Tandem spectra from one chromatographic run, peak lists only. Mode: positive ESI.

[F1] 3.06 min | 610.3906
610.3915 ... 8
608.3849 ... 100
592.3627 ... 12
591.3577 ... 45
177.1128 ... 10
133.0858 ... 23
89.0593 ... 18

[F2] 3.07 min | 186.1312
186.1332 ... 22
181.1260 ... 42
164.1198 ... 13
163.1154 ... 100
145.1077 ... 12
127.0956 ... 15
107.0517 ... 8
95.0152 ... 7
89.0433 ... 7
75.0241 ... 22

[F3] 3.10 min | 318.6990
221.1369 ... 8
199.1252 ... 8
177.1127 ... 35
155.0998 ... 20
146.0928 ... 11
133.0857 ... 76
124.0808 ... 13
102.0669 ... 18
89.0586 ... 100
80.0536 ... 20

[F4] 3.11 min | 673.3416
673.3406 ... 100
671.3468 ... 18
648.5319 ... 1
627.3245 ... 3
403.1706 ... 2
351.1222 ... 2
347.1577 ... 1
340.1763 ... 1
255.0917 ... 1
164.0689 ... 2

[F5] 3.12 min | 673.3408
673.3441 ... 96
671.3459 ... 100

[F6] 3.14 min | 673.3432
673.3433 ... 34
671.3461 ... 100

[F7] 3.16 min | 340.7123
221.1374 ... 7
177.1123 ... 35
155.0998 ... 26
134.0891 ... 9
133.0868 ... 79
124.0810 ... 14
111.0727 ... 6
102.0678 ... 25
89.0590 ... 100
80.0539 ... 21

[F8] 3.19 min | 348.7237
243.1495 ... 14
221.1379 ... 22
199.1263 ... 23
188.1029 ... 14
177.1134 ... 67
166.0916 ... 15
155.1002 ... 37
133.0855 ... 88
89.0586 ... 100
80.0541 ... 15

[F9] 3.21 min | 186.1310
186.1311 ... 15
181.1251 ... 29
164.1227 ... 13
163.1160 ... 100
145.1041 ... 29
127.0940 ... 18
93.0377 ... 8
79.0214 ... 10
75.0247 ... 8

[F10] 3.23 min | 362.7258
221.1397 ... 11
177.1133 ... 33
155.1012 ... 17
146.0948 ... 10
133.0857 ... 79
124.0805 ... 18
102.0674 ... 24
89.0589 ... 100
87.0424 ... 8
80.0551 ... 11

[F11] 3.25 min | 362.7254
221.1396 ... 9
177.1129 ... 31
164.1032 ... 7
155.1016 ... 17
146.0944 ... 9
133.0856 ... 66
111.0728 ... 8
102.0684 ... 14
89.0589 ... 100
80.0537 ... 12

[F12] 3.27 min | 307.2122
307.2115 ... 100
239.1132 ... 15
223.1174 ... 20
173.0124 ... 7
172.0154 ... 13
171.0137 ... 56
155.0197 ... 23
153.0054 ... 12
137.0085 ... 21
121.0133 ... 22

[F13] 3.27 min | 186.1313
186.1292 ... 12
182.1252 ... 7
181.1251 ... 49
164.1165 ... 12
163.1164 ... 100
145.1037 ... 14
127.0938 ... 16
93.0350 ... 7
75.0253 ... 13

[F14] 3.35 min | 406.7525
221.1410 ... 7
199.1267 ... 8
177.1143 ... 44
155.1005 ... 20
146.0940 ... 8
133.0856 ... 87
124.0819 ... 15
89.0591 ... 100
87.0419 ... 8
80.0533 ... 17

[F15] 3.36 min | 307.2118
307.2128 ... 100
305.1710 ... 11
239.1114 ... 14
223.1205 ... 41
172.0139 ... 11
171.0148 ... 91
155.0190 ... 35
153.0050 ... 29
137.0079 ... 39
121.0142 ... 35

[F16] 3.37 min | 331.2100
331.2096 ... 100
329.1936 ... 10
308.2130 ... 4
307.2122 ... 20
279.1626 ... 4
223.1175 ... 5
171.0164 ... 5
155.0182 ... 7
153.0032 ... 5
121.0140 ... 7

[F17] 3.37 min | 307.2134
307.2114 ... 100
239.1115 ... 10
224.1180 ... 12
223.1191 ... 35
171.0147 ... 64
155.0197 ... 36
153.0030 ... 30
137.0086 ... 29
121.0141 ... 21
117.0909 ... 15

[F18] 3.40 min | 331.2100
331.2097 ... 100
329.1952 ... 27
308.2141 ... 7
307.2116 ... 16
239.1128 ... 7
223.1177 ... 5
171.0151 ... 12
153.0029 ... 6
137.0078 ... 7
121.0124 ... 8

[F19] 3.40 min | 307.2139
307.2133 ... 100
239.1121 ... 21
223.1182 ... 38
172.0135 ... 11
171.0149 ... 83
155.0192 ... 25
153.0040 ... 36
139.0244 ... 8
137.0096 ... 34
121.0132 ... 17

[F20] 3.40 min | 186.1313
186.1316 ... 38
181.1264 ... 44
164.1166 ... 14
163.1153 ... 100
145.1046 ... 29
127.0923 ... 14
107.0525 ... 8
93.0358 ... 6
77.0056 ... 7
75.0245 ... 11

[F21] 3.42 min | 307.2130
307.2118 ... 100
239.1140 ... 20
223.1181 ... 30
172.0161 ... 7
171.0143 ... 72
155.0194 ... 16
153.0034 ... 41
138.0094 ... 14
137.0075 ... 39
121.0140 ... 25

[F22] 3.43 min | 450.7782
221.1378 ... 18
199.1230 ... 17
177.1124 ... 43
155.0992 ... 21
133.0856 ... 63
131.0685 ... 6
124.0815 ... 10
102.0666 ... 14
89.0589 ... 100
80.0532 ... 10

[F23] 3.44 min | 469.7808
461.2696 ... 44
458.7892 ... 48
395.1860 ... 24
254.1403 ... 42
221.1406 ... 49
188.1061 ... 47
177.1147 ... 51
133.0855 ... 68
90.0649 ... 28
89.0592 ... 100

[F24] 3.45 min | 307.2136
307.2117 ... 100
239.1125 ... 23
223.1183 ... 37
172.0143 ... 9
171.0148 ... 78
155.0182 ... 20
154.0061 ... 10
153.0043 ... 48
137.0077 ... 24
121.0128 ... 22

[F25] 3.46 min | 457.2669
457.2655 ... 21
353.2235 ... 16
243.1522 ... 15
221.1352 ... 20
199.1227 ... 21
177.1125 ... 65
133.0867 ... 100
131.0730 ... 27
103.0402 ... 25
89.0590 ... 80

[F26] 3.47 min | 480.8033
479.2473 ... 29
472.2824 ... 16
243.1506 ... 14
221.1392 ... 55
199.1278 ... 20
177.1134 ... 60
175.0960 ... 11
166.0910 ... 16
133.0856 ... 100
89.0592 ... 98

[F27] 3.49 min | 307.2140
307.2121 ... 100
239.1142 ... 25
224.1199 ... 9
223.1199 ... 42
172.0136 ... 15
171.0150 ... 84
155.0196 ... 21
153.0032 ... 28
137.0089 ... 42
121.0142 ... 53

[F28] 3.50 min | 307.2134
307.2137 ... 100
240.1151 ... 6
239.1147 ... 17
223.1192 ... 27
172.0141 ... 5
171.0149 ... 22
155.0184 ... 12
153.0034 ... 13
137.0082 ... 12
121.0131 ... 16

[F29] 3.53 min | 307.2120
307.2138 ... 100
305.1729 ... 5
239.1146 ... 16
224.1203 ... 8
223.1182 ... 34
171.0141 ... 58
155.0191 ... 19
153.0034 ... 36
137.0088 ... 23
121.0157 ... 20

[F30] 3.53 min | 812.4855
729.1037 ... 69
584.6666 ... 47
381.1187 ... 43
369.2251 ... 43
257.1187 ... 52
217.1327 ... 48
205.0996 ... 43
201.1220 ... 43
133.0870 ... 100
89.0580 ... 61

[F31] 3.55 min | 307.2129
307.2118 ... 100
289.2017 ... 7
239.1138 ... 11
223.1181 ... 24
172.0109 ... 7
171.0145 ... 54
155.0191 ... 14
153.0040 ... 38
137.0089 ... 36
121.0138 ... 22

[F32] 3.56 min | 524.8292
523.2721 ... 23
265.1631 ... 16
243.1515 ... 16
221.1399 ... 42
199.1269 ... 33
188.1029 ... 14
177.1111 ... 41
133.0858 ... 72
89.0588 ... 100
80.0532 ... 15

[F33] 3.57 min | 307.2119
307.2115 ... 100
291.1957 ... 7
239.1148 ... 20
223.1172 ... 43
173.0139 ... 6
171.0143 ... 77
155.0186 ... 20
153.0037 ... 39
137.0082 ... 27
121.0129 ... 31

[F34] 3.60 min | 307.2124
307.2126 ... 100
291.1941 ... 5
239.1140 ... 21
223.1183 ... 35
171.0147 ... 39
155.0188 ... 10
153.0034 ... 19
138.0057 ... 5
137.0077 ... 17
121.0119 ... 13

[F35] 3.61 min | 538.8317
279.1431 ... 17
265.1642 ... 20
243.1484 ... 14
221.1382 ... 30
199.1273 ... 21
177.1124 ... 64
155.0977 ... 24
133.0836 ... 84
102.0676 ... 17
89.0593 ... 100

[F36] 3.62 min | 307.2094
307.2134 ... 100
239.1151 ... 24
224.1207 ... 6
223.1192 ... 38
172.0174 ... 10
171.0140 ... 69
155.0188 ... 17
153.0035 ... 42
137.0077 ... 33
121.0121 ... 24

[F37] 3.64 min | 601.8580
601.8608 ... 100
600.3093 ... 21
599.8727 ... 19
599.3770 ... 26
593.8542 ... 22
593.3483 ... 34
221.1361 ... 21
177.1124 ... 44
133.0848 ... 94
89.0581 ... 55

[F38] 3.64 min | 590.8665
590.8709 ... 14
589.3191 ... 22
265.1614 ... 9
254.1441 ... 13
243.1479 ... 12
210.1164 ... 10
188.1054 ... 10
177.1136 ... 49
133.0853 ... 39
89.0589 ... 100

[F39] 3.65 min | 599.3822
599.3807 ... 34
593.8547 ... 27
593.3441 ... 45
591.8727 ... 20
591.3721 ... 29
590.8644 ... 65
177.1129 ... 44
144.0769 ... 23
133.0848 ... 100
89.0593 ... 67

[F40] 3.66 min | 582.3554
309.1952 ... 10
243.1498 ... 13
221.1392 ... 54
199.1260 ... 39
177.1130 ... 62
155.1010 ... 21
133.0853 ... 100
124.0811 ... 16
102.0682 ... 16
89.0582 ... 91

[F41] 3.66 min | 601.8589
601.8577 ... 100
599.8843 ... 24
599.3824 ... 33
593.3472 ... 35
591.3621 ... 30
590.8716 ... 35
221.1436 ... 20
177.1142 ... 37
133.0847 ... 72
89.0588 ... 60

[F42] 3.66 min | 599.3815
597.8078 ... 14
597.3201 ... 25
593.3406 ... 53
591.3746 ... 23
590.8693 ... 48
232.1311 ... 14
210.1154 ... 15
177.1128 ... 43
133.0857 ... 83
89.0592 ... 100

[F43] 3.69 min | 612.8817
611.3265 ... 46
468.2426 ... 13
221.1410 ... 29
210.1177 ... 13
177.1143 ... 45
175.0990 ... 15
133.0855 ... 73
124.0800 ... 19
89.0583 ... 100
80.0526 ... 15

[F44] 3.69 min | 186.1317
186.1323 ... 20
182.1289 ... 5
181.1243 ... 38
164.1175 ... 7
163.1157 ... 100
145.1043 ... 24
127.0941 ... 13
99.0620 ... 6
75.0254 ... 13

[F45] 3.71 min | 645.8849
645.8873 ... 80
643.9081 ... 32
643.4069 ... 38
637.8718 ... 45
637.3672 ... 28
635.4033 ... 22
634.8990 ... 26
177.1110 ... 32
133.0855 ... 100
89.0586 ... 55

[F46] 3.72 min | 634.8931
634.8904 ... 35
633.3363 ... 59
353.2179 ... 20
221.1390 ... 32
199.1284 ... 46
177.1124 ... 81
146.0938 ... 21
133.0863 ... 100
124.0806 ... 22
89.0578 ... 89

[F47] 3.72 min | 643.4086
643.4067 ... 100
641.3522 ... 33
637.3759 ... 57
634.8854 ... 90
221.1428 ... 38
177.1110 ... 54
144.0784 ... 37
133.0858 ... 98
89.0575 ... 76
87.0445 ... 52

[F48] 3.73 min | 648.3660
648.3636 ... 100
646.3945 ... 22
645.8878 ... 21
637.8700 ... 9
637.3697 ... 8
254.1429 ... 6
177.1129 ... 11
133.0867 ... 22
124.0800 ... 5
89.0588 ... 18

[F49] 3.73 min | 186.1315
186.1313 ... 12
181.1262 ... 39
164.1184 ... 7
163.1152 ... 100
145.1060 ... 19
127.0933 ... 22
107.0533 ... 4
93.0356 ... 6
79.0208 ... 5
75.0241 ... 9

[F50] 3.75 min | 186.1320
186.1310 ... 18
181.1259 ... 41
164.1169 ... 12
163.1153 ... 100
145.1044 ... 22
127.0932 ... 14

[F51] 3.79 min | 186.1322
186.1317 ... 19
182.1269 ... 4
181.1259 ... 46
164.1175 ... 10
163.1152 ... 100
145.1040 ... 27
127.0924 ... 17
79.0199 ... 4
75.0249 ... 11

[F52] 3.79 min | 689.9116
689.9181 ... 100
687.4280 ... 18
678.9245 ... 27
243.1516 ... 19
221.1418 ... 53
177.1125 ... 50
168.1085 ... 20
144.0796 ... 39
133.0849 ... 95
89.0596 ... 97

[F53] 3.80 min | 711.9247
711.9223 ... 100
709.9486 ... 29
709.4478 ... 25
703.4239 ... 16
701.4419 ... 12
384.1992 ... 12
177.1124 ... 34
166.0941 ... 28
133.0842 ... 40
89.0593 ... 15

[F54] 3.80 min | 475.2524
475.2499 ... 100
338.1425 ... 5
221.1412 ... 5
219.0026 ... 4
188.1006 ... 8
177.1160 ... 6
155.1021 ... 6
144.0791 ... 8
133.0877 ... 8
89.0575 ... 24

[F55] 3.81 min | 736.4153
736.4190 ... 100
734.4432 ... 22
733.9451 ... 24
725.9166 ... 4
725.4285 ... 4
409.1938 ... 4
363.1619 ... 3
177.1130 ... 8
133.0836 ... 5
89.0612 ... 4

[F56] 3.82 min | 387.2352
387.2357 ... 100
385.2253 ... 6
369.2093 ... 6
367.1149 ... 5
353.2171 ... 6
229.1028 ... 4
131.0804 ... 5
105.0670 ... 4
95.0507 ... 4
93.0694 ... 3

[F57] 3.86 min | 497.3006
479.2850 ... 26
347.2030 ... 19
215.1282 ... 100
177.1119 ... 36
133.0850 ... 61
124.0819 ... 15
102.0697 ... 15
89.0597 ... 52
87.0421 ... 20
80.0546 ... 32

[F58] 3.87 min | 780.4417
780.4463 ... 100
778.9026 ... 6
778.4717 ... 22
777.9656 ... 23
769.9533 ... 5
602.8373 ... 4
483.1880 ... 5
177.1121 ... 7
133.0867 ... 9
89.0592 ... 14

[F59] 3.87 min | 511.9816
497.2976 ... 26
303.1801 ... 15
221.1429 ... 24
215.1279 ... 84
177.1140 ... 53
133.0868 ... 100
124.0813 ... 36
102.0691 ... 15
89.0593 ... 100
80.0543 ... 16

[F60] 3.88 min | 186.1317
186.1309 ... 19
181.1251 ... 35
164.1173 ... 8
163.1150 ... 100
145.1047 ... 21
127.0953 ... 13
107.0524 ... 5
93.0361 ... 5
77.0044 ... 5
75.0250 ... 19

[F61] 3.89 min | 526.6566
221.1384 ... 15
215.1315 ... 44
210.1217 ... 27
188.1004 ... 18
177.1131 ... 68
166.0912 ... 17
133.0855 ... 85
124.0824 ... 22
89.0583 ... 100
87.0429 ... 17

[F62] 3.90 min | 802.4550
802.4570 ... 100
800.4773 ... 44
799.9780 ... 69
799.4646 ... 12
400.1688 ... 12
381.1920 ... 14
305.1537 ... 11
287.1924 ... 11
221.1340 ... 14
133.0862 ... 31

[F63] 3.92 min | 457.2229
457.2247 ... 100
455.1918 ... 17
439.2063 ... 24
421.2070 ... 16
369.2114 ... 15
361.1884 ... 19
351.1958 ... 20
221.1324 ... 16
209.0954 ... 16
95.0501 ... 16

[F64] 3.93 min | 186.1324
186.1308 ... 12
181.1273 ... 29
164.1188 ... 7
163.1153 ... 100
146.1079 ... 4
145.1040 ... 18
127.0936 ... 14
89.0413 ... 4
75.0255 ... 12

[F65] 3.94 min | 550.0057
243.1475 ... 22
221.1369 ... 25
199.1269 ... 35
177.1133 ... 100
155.0988 ... 38
146.0928 ... 18
133.0855 ... 79
124.0808 ... 24
102.0680 ... 32
89.0581 ... 58

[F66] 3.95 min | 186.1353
181.1253 ... 31
164.1176 ... 10
163.1150 ... 100
145.1046 ... 21
127.0930 ... 13
75.0254 ... 9

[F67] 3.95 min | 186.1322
186.1320 ... 20
181.1269 ... 26
164.1147 ... 6
163.1158 ... 100
145.1046 ... 15
127.0933 ... 13
93.0363 ... 7
79.0202 ... 5
75.0255 ... 6

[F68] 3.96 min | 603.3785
603.3796 ... 27
601.6681 ... 14
585.3444 ... 26
567.3403 ... 13
303.1802 ... 13
259.1527 ... 20
216.1321 ... 11
215.1280 ... 100
133.0844 ... 12
89.0598 ... 13

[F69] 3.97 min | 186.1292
186.1316 ... 21
181.1263 ... 37
164.1162 ... 10
163.1149 ... 100
145.1048 ... 20
127.0943 ... 14
107.0521 ... 4
75.0249 ... 7

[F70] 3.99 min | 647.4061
647.4063 ... 15
629.3771 ... 29
611.3625 ... 11
303.1792 ... 14
259.1532 ... 27
216.1321 ... 10
215.1273 ... 100
197.1175 ... 10
133.0848 ... 18
89.0583 ... 10

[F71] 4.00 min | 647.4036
647.4025 ... 39
629.3752 ... 18
611.3558 ... 13
347.2011 ... 9
303.1769 ... 22
259.1519 ... 12
216.1290 ... 20
215.1281 ... 100
133.0856 ... 18
89.0584 ... 15

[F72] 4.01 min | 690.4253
690.4312 ... 65
673.3898 ... 5
507.2776 ... 5
435.2599 ... 7
303.1788 ... 11
259.1552 ... 9
216.1339 ... 12
215.1285 ... 100
133.0857 ... 11
89.0592 ... 6

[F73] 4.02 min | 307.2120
307.2114 ... 100
239.1145 ... 14
224.1194 ... 6
223.1185 ... 29
172.0143 ... 7
171.0148 ... 38
155.0195 ... 16
153.0036 ... 21
137.0084 ... 21
121.0132 ... 16

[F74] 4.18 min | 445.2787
445.2742 ... 100
443.1971 ... 9
331.2357 ... 4
238.0961 ... 4
215.1230 ... 7
197.0731 ... 4
176.1431 ... 4
143.0139 ... 5
109.0215 ... 4
99.0804 ... 9

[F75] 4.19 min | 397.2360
397.2365 ... 100
395.2200 ... 51
395.1733 ... 8
379.2288 ... 6
357.1807 ... 6
353.1733 ... 6
337.1214 ... 6
304.1533 ... 7
207.1127 ... 7
161.9777 ... 6

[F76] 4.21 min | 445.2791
445.2771 ... 100
443.2932 ... 4
443.2054 ... 12
442.3401 ... 3
241.1407 ... 3
212.9830 ... 3
205.1297 ... 3
188.0905 ... 3
145.0981 ... 4
121.0758 ... 3

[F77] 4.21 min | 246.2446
246.2421 ... 100
228.2143 ... 4
221.1521 ... 5
213.1109 ... 6
173.0092 ... 5
124.0876 ... 10
113.0594 ... 5
101.0627 ... 5
84.0427 ... 4
77.0038 ... 5

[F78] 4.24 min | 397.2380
397.2398 ... 100
395.2217 ... 53
382.2549 ... 6
381.2433 ... 6
365.2198 ... 5
338.1746 ... 5
335.2295 ... 5
221.1198 ... 5
143.1051 ... 10
85.0336 ... 5

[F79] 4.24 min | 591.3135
591.3130 ... 82
589.3013 ... 32
467.2392 ... 30
467.1956 ... 26
466.2308 ... 100
464.2220 ... 19
299.1393 ... 22
199.1311 ... 36
177.1085 ... 23
155.0958 ... 21

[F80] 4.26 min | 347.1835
347.1822 ... 100
211.1335 ... 13
195.1371 ... 10
165.0899 ... 11
151.1127 ... 11
133.1026 ... 14
113.0575 ... 13
97.0659 ... 9
95.0858 ... 8
81.0697 ... 13

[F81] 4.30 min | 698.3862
554.2946 ... 28
430.2144 ... 34
407.2226 ... 61
405.2038 ... 30
351.2108 ... 34
337.2340 ... 25
280.1197 ... 100
264.1242 ... 55
262.1063 ... 27
254.1465 ... 28

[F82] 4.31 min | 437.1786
437.1816 ... 100
377.1603 ... 19
359.1689 ... 12
317.1357 ... 14
253.1470 ... 12
235.1381 ... 18
190.2252 ... 11
155.1053 ... 12
131.0962 ... 13
129.0725 ... 11

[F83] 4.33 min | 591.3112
591.3190 ... 89
589.3085 ... 35
466.2384 ... 100
465.2266 ... 33
301.1550 ... 27
299.1390 ... 71
265.1682 ... 25
177.1130 ... 40
133.0883 ... 41
89.0585 ... 38

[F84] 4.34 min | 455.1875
455.1926 ... 100
453.3129 ... 15
395.1729 ... 14
394.3173 ... 11
335.1549 ... 12
216.1203 ... 11
143.1067 ... 11
137.0616 ... 11
133.0972 ... 10
125.0629 ... 10

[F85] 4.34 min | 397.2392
397.2390 ... 100
395.2251 ... 64
395.1770 ... 7
379.2292 ... 5
335.1497 ... 6
295.1925 ... 4
226.1250 ... 4
213.0586 ... 5
200.0984 ... 5
117.0901 ... 5

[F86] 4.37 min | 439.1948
439.1987 ... 100
409.8035 ... 13
379.1760 ... 21
322.2220 ... 21
261.1479 ... 14
241.1005 ... 12
177.1298 ... 13
162.1026 ... 14
133.0374 ... 18
113.0628 ... 18

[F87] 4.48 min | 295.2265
295.2295 ... 100
293.2101 ... 18
279.2321 ... 44
277.2158 ... 54
259.2059 ... 23
153.0932 ... 15
111.0794 ... 19
99.0794 ... 16
99.0426 ... 20
95.0856 ... 24

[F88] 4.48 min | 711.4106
711.4117 ... 100
419.2314 ... 5
398.2403 ... 5
397.2389 ... 10
383.2023 ... 7
381.1908 ... 6
351.2180 ... 10
349.2001 ... 10
143.1017 ... 5
87.0444 ... 6

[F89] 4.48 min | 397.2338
397.2393 ... 100
395.2239 ... 64
395.1127 ... 4
380.2400 ... 6
379.2184 ... 9
346.2642 ... 4
337.1539 ... 4
298.3315 ... 5
295.1071 ... 5
183.1486 ... 6

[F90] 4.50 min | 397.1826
397.1879 ... 21
395.2230 ... 100
395.1653 ... 8
380.3124 ... 7
303.2368 ... 5
221.0707 ... 4
171.0841 ... 5
154.0642 ... 4
125.1345 ... 4
112.0765 ... 4

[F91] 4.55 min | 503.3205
503.3210 ... 100
309.1740 ... 4
294.1642 ... 3
284.6991 ... 5
272.1707 ... 4
257.1450 ... 3
203.0647 ... 5
166.0591 ... 3
153.9996 ... 3
115.0720 ... 6

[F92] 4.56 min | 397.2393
397.2386 ... 100
395.2221 ... 62
379.2327 ... 6
277.1438 ... 3
231.1272 ... 3
219.1327 ... 3
145.1022 ... 4
131.0798 ... 3
121.1016 ... 5
98.0682 ... 4

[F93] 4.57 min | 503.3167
503.3199 ... 100
369.2095 ... 8
364.1806 ... 6
281.1584 ... 6
261.1469 ... 6
235.1267 ... 8
186.9831 ... 6
177.1170 ... 6
89.0596 ... 7
77.0043 ... 7

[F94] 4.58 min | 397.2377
397.2373 ... 100
395.2226 ... 74
395.1676 ... 6
379.2233 ... 3
377.2182 ... 4
337.1700 ... 3
277.1433 ... 5

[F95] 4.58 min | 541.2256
541.2264 ... 100
539.2563 ... 16
484.2185 ... 14
481.1981 ... 34
421.1701 ... 15
361.1635 ... 29
297.1344 ... 15
250.1278 ... 12
157.1031 ... 16
133.0996 ... 13

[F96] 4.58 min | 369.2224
369.2228 ... 100
367.2091 ... 33
367.1752 ... 26
353.2134 ... 15
295.1501 ... 15
265.1531 ... 13
249.1444 ... 13
239.0914 ... 15
222.0339 ... 11
165.1294 ... 15

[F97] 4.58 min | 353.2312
353.2271 ... 100
351.2113 ... 88
337.2257 ... 17
293.2080 ... 18
279.1500 ... 13
264.1662 ... 14
263.1594 ... 36
251.1282 ... 20
239.1329 ... 15
223.1361 ... 21

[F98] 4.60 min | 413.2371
413.2311 ... 100
411.3047 ... 48
411.2196 ... 55
393.2906 ... 19
341.1766 ... 18
269.1525 ... 17
255.1342 ... 25
214.0589 ... 19
207.1015 ... 17
161.1328 ... 16

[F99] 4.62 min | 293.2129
293.2101 ... 100
277.2149 ... 19
275.1948 ... 19
169.1233 ... 15
167.0299 ... 15
159.1223 ... 21
135.0783 ... 16
125.0591 ... 16
109.0641 ... 18
81.0692 ... 19

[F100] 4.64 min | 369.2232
369.2258 ... 100
367.2094 ... 61
295.1475 ... 25
283.1483 ... 24
263.1579 ... 20
209.1154 ... 21
195.1104 ... 26
193.1217 ... 37
165.0890 ... 44
81.0298 ... 24

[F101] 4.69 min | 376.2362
342.2537 ... 42
341.2506 ... 98
339.2363 ... 41
301.1670 ... 49
299.1886 ... 100
239.1633 ... 77
179.1431 ... 54
161.1353 ... 43
121.1024 ... 47
85.0659 ... 35

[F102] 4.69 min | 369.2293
369.2241 ... 100
367.2700 ... 12
367.2033 ... 49
336.2395 ... 11
269.1519 ... 13
231.0667 ... 12
207.1396 ... 13
167.0697 ... 13
151.0729 ... 20
81.0713 ... 21

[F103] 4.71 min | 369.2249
369.2238 ... 100
367.2021 ... 29
295.1623 ... 16
281.1761 ... 18
267.1537 ... 14
267.1151 ... 15
179.1060 ... 15
167.0670 ... 14
151.0733 ... 24
145.0982 ... 13

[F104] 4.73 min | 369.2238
369.2267 ... 100
367.2088 ... 28
367.1689 ... 16
353.2138 ... 21
335.2023 ... 15
181.0820 ... 15
179.1066 ... 18
139.0351 ... 11
137.0537 ... 21
80.0221 ... 11

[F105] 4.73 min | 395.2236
395.2229 ... 100
393.2080 ... 5
379.2187 ... 2
377.2063 ... 3
376.2850 ... 2
361.0358 ... 2
337.2126 ... 2
299.2370 ... 2
203.0325 ... 2
144.1036 ... 2

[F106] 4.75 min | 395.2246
395.2218 ... 100
393.2055 ... 5
379.3066 ... 3
379.2262 ... 2
377.2057 ... 3
335.1424 ... 3
283.1176 ... 3
252.1661 ... 2
114.8809 ... 2
77.0080 ... 2

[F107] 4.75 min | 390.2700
355.2333 ... 29
339.2349 ... 14
338.2218 ... 25
337.2176 ... 100
183.0593 ... 13
133.1024 ... 10
123.0800 ... 20
109.0661 ... 19
105.0710 ... 13
81.0673 ... 15

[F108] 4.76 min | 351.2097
351.2128 ... 100
349.1958 ... 25
291.1972 ... 17
277.1453 ... 12
265.1787 ... 21
263.1621 ... 25
251.1313 ... 21
223.1324 ... 11
209.0770 ... 15
123.0439 ... 10

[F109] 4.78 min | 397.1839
397.1896 ... 20
395.3093 ... 9
395.2220 ... 100
379.3131 ... 5
379.2305 ... 6
135.1232 ... 7

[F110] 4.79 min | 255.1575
255.1558 ... 92
237.1850 ... 100
236.1741 ... 18
121.0992 ... 17
111.0839 ... 22
109.1024 ... 23
97.0641 ... 28
95.0845 ... 29
95.0162 ... 20
85.0648 ... 19

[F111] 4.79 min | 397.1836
397.1833 ... 22
395.2219 ... 100
395.1726 ... 10
379.2266 ... 6
377.2386 ... 4
315.2154 ... 4
227.1262 ... 5

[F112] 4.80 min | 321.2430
321.2443 ... 100
319.2243 ... 42
251.1114 ... 9
181.0482 ... 17
171.0650 ... 11
167.0359 ... 15
147.1151 ... 11
137.0534 ... 13
113.0264 ... 10
94.0709 ... 10

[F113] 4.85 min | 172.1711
172.1705 ... 100
167.0446 ... 8
160.0785 ... 14
159.0979 ... 14
150.0135 ... 13
131.9272 ... 9
131.0879 ... 10
112.1227 ... 8
97.0625 ... 10
85.0265 ... 11

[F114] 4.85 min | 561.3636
561.3607 ... 100
559.3406 ... 4
450.2107 ... 5
305.1572 ... 4
291.2060 ... 4
257.1246 ... 5
197.1346 ... 4
175.1301 ... 5
133.0817 ... 4
115.0745 ... 5

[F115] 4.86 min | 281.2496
281.2499 ... 100
265.2174 ... 22
265.1818 ... 24
264.2363 ... 22
163.1471 ... 23
133.0969 ... 21
121.0996 ... 23
109.1023 ... 22
99.0790 ... 21
85.0625 ... 28

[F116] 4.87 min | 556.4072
554.2928 ... 62
435.1994 ... 69
400.1545 ... 45
388.2579 ... 46
375.1793 ... 47
308.1214 ... 48
175.1337 ... 100
117.0907 ... 79
111.0737 ... 48
89.0592 ... 48

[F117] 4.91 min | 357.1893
357.1871 ... 100
355.2329 ... 24
341.2469 ... 23
340.2336 ... 18
339.2338 ... 47
323.2387 ... 18
321.2207 ... 16
213.1377 ... 19
133.0345 ... 16
77.0049 ... 26

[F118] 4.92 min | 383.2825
365.2539 ... 13
172.1426 ... 12
171.1384 ... 100

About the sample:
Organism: Homo sapiens
Mass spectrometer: maXis
Study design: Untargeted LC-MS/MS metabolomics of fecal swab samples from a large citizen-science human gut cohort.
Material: feces
Clinical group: healthy
Extract: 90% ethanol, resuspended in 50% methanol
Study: AmericanGut3K dataset
Accession: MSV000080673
